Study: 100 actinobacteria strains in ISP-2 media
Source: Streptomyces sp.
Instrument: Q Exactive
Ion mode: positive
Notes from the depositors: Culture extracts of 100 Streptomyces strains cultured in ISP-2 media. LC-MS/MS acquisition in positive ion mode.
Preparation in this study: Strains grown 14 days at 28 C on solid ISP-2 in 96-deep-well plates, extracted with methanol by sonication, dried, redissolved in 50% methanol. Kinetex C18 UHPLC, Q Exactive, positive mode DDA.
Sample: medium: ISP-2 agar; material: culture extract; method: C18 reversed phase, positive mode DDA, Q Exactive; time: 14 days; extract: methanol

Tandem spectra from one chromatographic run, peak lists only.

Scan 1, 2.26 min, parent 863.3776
243.088 10
245.113 46
377.146 100
378.149 11

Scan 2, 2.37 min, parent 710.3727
126.055 8
195.113 11
229.155 27
298.103 4
326.207 70
327.211 4
385.171 6
423.260 100
424.263 10
482.224 8

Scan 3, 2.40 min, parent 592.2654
176.038 19
187.108 9
273.054 14
280.129 6
291.064 100
292.068 7
344.128 36
362.138 66
372.123 11
390.133 45

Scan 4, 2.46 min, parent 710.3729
126.055 6
195.113 8
229.155 27
298.103 5
326.207 72
327.211 7
385.172 5
423.260 100
424.263 12
482.225 9

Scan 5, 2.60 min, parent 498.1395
114.055 80
151.039 23
193.050 71
219.029 10
238.107 14
261.039 20
264.087 100
328.082 16
348.108 27
374.087 10

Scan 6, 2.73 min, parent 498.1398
114.055 10
260.092 10
306.097 100
307.101 9
348.108 9
374.087 38

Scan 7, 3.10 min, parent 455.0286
116.071 11
213.007 6
229.155 10
246.991 8
265.002 100
266.005 8
283.013 59
288.018 54
306.028 20
329.045 7

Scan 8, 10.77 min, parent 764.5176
167.980 10
185.990 4
226.952 2
329.243 2
415.222 7
443.254 3
480.246 8
508.278 2
721.475 4
764.518 100

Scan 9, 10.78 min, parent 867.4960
226.951 9
240.967 9
271.016 5
286.990 100
305.001 5
867.496 32

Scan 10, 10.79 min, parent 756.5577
120.966 43
164.008 100
226.952 18
592.538 10
593.550 37
594.555 11
614.521 15
615.532 56
616.535 13
713.517 12
